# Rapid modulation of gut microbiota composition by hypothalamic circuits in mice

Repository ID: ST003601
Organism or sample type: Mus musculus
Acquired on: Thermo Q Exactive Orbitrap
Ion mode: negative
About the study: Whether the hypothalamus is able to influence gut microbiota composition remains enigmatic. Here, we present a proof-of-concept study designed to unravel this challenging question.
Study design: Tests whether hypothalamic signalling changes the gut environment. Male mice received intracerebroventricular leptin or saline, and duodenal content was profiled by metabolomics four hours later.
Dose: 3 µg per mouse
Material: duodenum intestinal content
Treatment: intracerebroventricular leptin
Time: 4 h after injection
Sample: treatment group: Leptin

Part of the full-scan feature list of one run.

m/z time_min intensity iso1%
318.1058 17.21 9.2e4 -
164.9485 17.21 6.1e4 -
84.9437 17.21 5.3e4 -
82.9466 17.21 5.0e4 -
182.9977 17.26 1.3e5 -
114.0573 17.26 5.9e4 -
224.9999 17.26 5.5e4 -
135.0463 17.26 5.2e4 -
236.9536 17.26 5.1e4 -
135.0519 17.26 3.9e4 -
84.0097 17.26 3.6e4 -
91.0280 17.31 3.8e5 -
90.9911 17.31 9.1e4 -
114.9911 17.31 4.2e4 -
243.0096 17.31 4.2e4 -
229.0053 17.37 9.4e4 -
229.0057 17.37 8.9e4 -
131.0726 17.42 9.1e4 -
181.9386 17.42 7.4e4 -
145.9509 17.42 4.9e4 -
233.9306 17.42 3.6e4 -
239.0779 17.42 3.5e4 -
313.1881 17.42 2.8e4 -
91.0273 17.48 4.2e5 -
68.9958 17.48 3.8e5 -
164.9581 17.48 7.7e4 -
61.9864 17.48 6.0e4 -
162.9835 17.48 4.5e4 -
136.9111 17.48 3.8e4 -
154.9199 17.48 2.9e4 -
282.1206 17.58 1.5e5 -
159.9731 17.58 9.1e4 -
82.9466 17.58 5.4e4 -
248.9219 17.64 1.3e5 -
268.1048 17.69 1.9e5 -
211.0844 17.69 1.8e5 -
182.9989 17.69 9.8e4 -
116.9085 17.74 4.9e4 -
271.2276 17.74 4.0e4 -
241.0945 17.80 2.1e5 13
176.9179 17.80 7.3e4 -
257.8194 17.80 3.4e4 -
151.0412 17.80 3.2e4 -
127.0527 17.85 2.9e4 -
244.1416 17.90 1.2e5 -
96.0100 17.90 6.0e4 -
191.9472 17.90 4.5e4 -
208.0549 17.90 3.4e4 -
114.0208 17.96 4.7e4 -
295.2278 17.96 3.9e4 -
317.1832 18.01 6.1e4 -
143.8661 18.01 5.1e4 -
243.8992 18.01 4.9e4 -
84.9437 18.06 4.4e4 -
274.1518 18.12 1.9e5 -
73.0296 18.12 2.6e4 -
347.1938 18.17 1.3e5 -
303.1672 18.17 9.6e4 -
118.9053 18.17 6.5e4 -
115.0161 18.17 4.1e4 -
144.9246 18.17 3.7e4 -
91.0270 18.28 3.8e5 -
216.1358 18.28 3.1e5 -
142.9763 18.28 4.6e4 -
88.0045 18.28 4.5e4 -
199.8877 18.28 4.3e4 -
221.9032 18.28 2.9e4 -
90.9811 18.33 4.9e5 -
148.0449 18.33 1.4e5 -
107.9951 18.33 6.2e4 -
173.0941 18.33 5.6e4 -
169.0631 18.33 2.8e4 -
86.0000 18.39 1.9e5 -
91.0193 18.39 8.7e4 -
227.0776 18.39 4.6e4 -
246.1460 18.44 5.9e5 -
314.1332 18.44 1.1e5 -
331.1236 18.44 7.6e4 -
239.0776 18.44 4.2e4 -
217.9920 18.44 4.2e4 -
68.9958 18.49 3.5e5 -
570.2278 18.49 7.9e4 -
88.9886 18.49 5.9e4 -
202.1205 18.55 1.6e5 -
289.0676 18.55 8.3e4 -
90.9113 18.55 4.0e4 -
155.8753 18.55 3.3e4 -
260.1362 18.60 2.6e5 -
124.0416 18.60 9.1e4 -
400.2789 18.60 5.3e4 -
82.9466 18.60 5.2e4 -
401.2914 18.60 5.1e4 -
191.0206 18.60 3.8e4 -
152.9970 18.60 3.7e4 -
132.9555 18.60 3.3e4 -
153.0316 18.60 3.3e4 -
62.9854 18.65 4.0e4 -
243.0096 18.65 3.2e4 -
90.9813 18.71 4.4e5 -
259.1409 18.71 9.4e4 -
